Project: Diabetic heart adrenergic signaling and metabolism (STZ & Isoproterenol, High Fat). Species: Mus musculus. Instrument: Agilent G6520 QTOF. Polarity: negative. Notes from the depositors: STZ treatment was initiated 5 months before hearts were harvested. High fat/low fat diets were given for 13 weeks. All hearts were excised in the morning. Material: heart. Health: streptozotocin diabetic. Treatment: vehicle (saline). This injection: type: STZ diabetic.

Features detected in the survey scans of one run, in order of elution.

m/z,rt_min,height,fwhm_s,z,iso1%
1073.084,8.72,1.4e3,36,-,-
1025.056,8.74,1.4e3,40,-,-
1189.103,8.76,3.3e3,28,2,71
879.069,8.76,1.7e3,33,1,62
1127.599,8.76,9.5e2,30,-,-
1127.096,8.77,3.5e3,30,1,61
503.033,8.77,3.1e3,40,-,-
1024.005,8.77,3.0e3,9,-,-
1002.084,8.77,2.4e3,34,1,82
1064.092,8.77,1.7e3,29,-,-
1000.586,8.77,8.4e2,24,-,-
502.037,8.81,4.6e3,40,-,-
1063.092,8.81,3.8e3,26,2,92
627.048,8.81,2.7e3,36,-,-
1138.087,8.81,9.9e2,34,-,-
130.081,8.81,8.8e2,63,-,-
999.585,8.82,1.2e3,33,-,-
937.590,8.82,8.7e2,34,-,-
375.028,8.84,2.4e3,24,-,-
1135.590,8.84,2.4e3,37,-,-
628.044,8.84,2.1e3,36,-,-
1072.584,8.84,1.8e3,35,-,-
794.033,8.84,1.4e3,12,-,-
1001.901,8.84,1.3e3,14,-,-
936.582,8.84,8.7e2,30,-,-
1197.595,8.85,4.4e3,36,2,74
1045.991,8.85,3.8e3,35,-,-
1001.890,8.85,1.4e3,8,-,-
1074.083,8.85,1.2e3,35,-,-
1065.066,8.85,8.6e2,19,-,-
172.091,8.87,1.7e3,12,-,-
999.902,8.87,1.5e3,14,-,-
1136.589,8.89,2.4e3,36,2,86
253.010,8.92,8.7e2,14,-,-
1135.089,8.94,3.6e3,35,-,-
1073.583,8.95,1.9e3,35,1,59
1024.065,8.95,1.8e3,14,-,-
1046.995,8.95,1.8e3,36,-,-
1150.074,8.95,1.1e3,36,-,-
538.991,8.95,8.4e2,17,-,-
1022.068,8.97,4.3e3,42,-,-
1137.586,8.97,1.1e3,39,-,-
1136.089,8.99,3.8e3,36,-,-
1083.581,8.99,8.3e2,18,-,-
648.028,9.02,4.1e3,48,-,-
647.033,9.02,2.7e3,46,-,-
121.025,9.04,1.8e3,11,-,-
1146.580,9.04,1.3e3,17,1,72
912.027,9.04,1.3e3,17,-,-
1084.576,9.05,8.8e2,17,-,-
1168.061,9.09,4.2e3,15,1,36
957.577,9.09,3.9e3,27,1,60
525.014,9.09,1.6e3,26,-,-
832.495,9.09,1.2e3,40,-,-
913.553,9.09,1.1e3,22,-,-
142.043,9.09,8.8e2,10,-,-
1158.059,9.09,8.0e2,8,-,-
775.038,9.10,2.3e3,51,-,-
398.005,9.10,2.0e3,27,-,-
142.046,9.10,1.2e3,11,-,-
397.009,9.10,1.2e3,30,-,-
265.039,9.10,9.5e2,15,-,-
934.007,9.10,8.2e2,14,-,-
892.560,9.12,3.0e3,22,-,-
1190.041,9.12,2.7e3,8,1,32
206.004,9.12,2.5e3,47,-,-
808.997,9.12,1.6e3,14,-,-
148.040,9.12,1.2e3,10,-,-
922.034,9.12,1.1e3,10,-,-
288.967,9.12,8.2e2,18,-,-
558.973,9.14,2.2e3,15,-,-
807.970,9.14,1.6e3,246,-,-
806.478,9.14,1.4e3,32,1,67
223.069,9.14,1.2e3,20,-,-
136.886,9.14,1.0e3,32,-,-
285.098,9.14,8.2e2,18,-,-
1065.030,9.15,4.8e3,10,1,43
163.994,9.17,3.7e3,19,-,-
1087.009,9.17,3.5e3,10,1,42
830.979,9.17,1.3e3,11,-,-
669.026,9.17,1.0e3,7,-,-
546.992,9.17,8.9e2,10,-,-
690.994,9.17,8.5e2,10,-,-
1057.521,9.17,8.0e2,15,-,-
689.994,9.19,4.3e3,11,1,19
962.000,9.19,3.8e3,10,1,32
173.112,9.19,2.6e3,13,-,-
433.962,9.19,1.5e3,15,-,-
134.055,9.19,1.5e3,11,-,-
457.983,9.19,1.0e3,10,-,-
1108.994,9.20,2.9e3,7,1,28
580.957,9.20,2.2e3,12,-,-
363.065,9.20,1.0e3,14,-,-
376.958,9.20,9.6e2,11,-,-
852.959,9.20,9.2e2,11,-,-
241.970,9.20,9.2e2,15,-,-
983.980,9.22,4.7e3,10,1,20
572.467,9.22,3.2e3,32,1,36
1130.975,9.22,1.8e3,8,-,-
310.988,9.22,1.6e3,15,-,-
292.977,9.22,1.6e3,15,-,-
1056.522,9.22,1.4e3,16,-,-
727.949,9.22,1.2e3,10,-,-
874.944,9.22,1.2e3,6,-,-
145.984,9.22,1.1e3,19,-,-
1132.969,9.22,8.5e2,8,-,-
733.028,9.24,3.4e3,10,1,25
1005.962,9.24,2.8e3,8,1,26
701.459,9.24,2.5e3,26,-,-
624.940,9.24,1.8e3,10,-,-
1152.958,9.24,1.7e3,7,-,-
327.225,9.24,1.6e3,20,-,-
880.021,9.24,1.3e3,10,-,-
188.087,9.24,1.1e3,7,-,-
656.562,9.24,8.0e2,7,-,-
477.944,9.25,2.9e3,11,-,-
461.025,9.25,2.5e3,15,-,-
237.080,9.25,2.4e3,7,-,-
937.983,9.25,1.8e3,20,-,-
916.927,9.25,1.5e3,8,-,-
274.169,9.25,8.7e2,24,-,-
328.953,9.27,4.2e3,16,-,-
622.939,9.27,3.7e3,12,-,-
700.462,9.27,2.4e3,29,-,-
769.935,9.27,2.3e3,10,-,-
624.935,9.27,1.9e3,12,-,-
790.985,9.27,1.9e3,11,-,-
913.537,9.27,1.6e3,42,-,-
771.934,9.27,1.4e3,10,-,-
308.023,9.27,1.2e3,21,-,-
608.090,9.27,1.2e3,16,-,-
918.921,9.27,1.0e3,5,-,-
1154.953,9.27,9.4e2,8,-,-
643.994,9.29,3.4e3,13,-,-
1032.522,9.29,3.0e3,27,1,57
754.083,9.29,2.4e3,11,1,31
468.070,9.29,2.3e3,13,-,-
533.904,9.29,1.5e3,14,-,-
702.461,9.29,1.3e3,25,-,-
901.074,9.29,1.3e3,8,-,-
286.093,9.29,1.1e3,15,-,-
615.059,9.29,1.0e3,9,-,-
303.223,9.29,9.8e2,39,-,-
276.055,9.29,9.5e2,22,-,-
158.075,9.29,9.2e2,10,-,-
1063.918,9.29,8.7e2,6,-,-
762.053,9.29,8.4e2,7,-,-
682.893,9.29,8.2e2,9,-,-
321.076,9.30,4.1e3,17,1,16
790.501,9.30,1.5e3,31,1,52
535.901,9.30,1.2e3,10,-,-
680.901,9.30,1.0e3,6,-,-
483.093,9.30,9.2e2,4,-,-
938.972,9.30,8.3e2,16,-,-
352.004,9.32,4.1e3,21,-,-
129.037,9.32,1.9e3,29,-,-
812.042,9.32,1.9e3,13,-,-
725.003,9.32,1.4e3,21,-,-
701.950,9.32,1.2e3,13,-,-
991.938,9.32,8.7e2,44,-,-
526.026,9.32,8.5e2,14,-,-
592.346,9.32,8.5e2,41,-,-
330.954,9.34,2.2e3,19,-,-
386.911,9.34,1.3e3,28,-,-
750.524,9.34,1.0e3,21,-,-
703.947,9.34,1.0e3,17,-,-
814.039,9.34,1.0e3,21,-,-
1066.034,9.34,9.2e2,14,-,-
922.132,9.34,9.2e2,13,-,-
834.504,9.34,8.3e2,32,-,-
694.073,9.34,8.2e2,9,-,-
665.047,9.35,4.0e3,17,1,23
775.139,9.35,2.2e3,18,-,-
489.124,9.35,1.7e3,15,-,-
329.077,9.35,1.5e3,16,-,-
574.470,9.35,1.5e3,45,-,-
315.033,9.35,1.4e3,32,-,-
833.095,9.37,2.0e3,15,-,-
708.087,9.37,1.2e3,10,-,-
309.214,9.37,1.0e3,37,-,-
289.041,9.37,9.7e2,9,-,-
67.028,9.37,9.7e2,24,-,-
715.130,9.37,9.0e2,7,-,-
498.017,9.37,8.4e2,13,-,-
870.000,9.37,8.1e2,14,-,-
409.962,9.39,2.4e3,19,-,-
232.039,9.39,2.3e3,17,-,-
554.958,9.39,2.3e3,19,-,-
175.079,9.39,2.1e3,21,-,-
132.080,9.39,1.7e3,30,-,-
556.955,9.39,1.6e3,21,-,-
796.192,9.39,1.5e3,13,-,-
510.178,9.39,1.2e3,14,-,-
1001.141,9.39,9.3e2,10,-,-
482.080,9.40,4.2e3,22,-,-
204.017,9.40,2.7e3,22,-,-
482.146,9.40,2.7e3,12,-,-
650.125,9.40,1.8e3,18,-,-
723.003,9.40,1.8e3,17,2,56
183.010,9.40,1.6e3,22,-,-
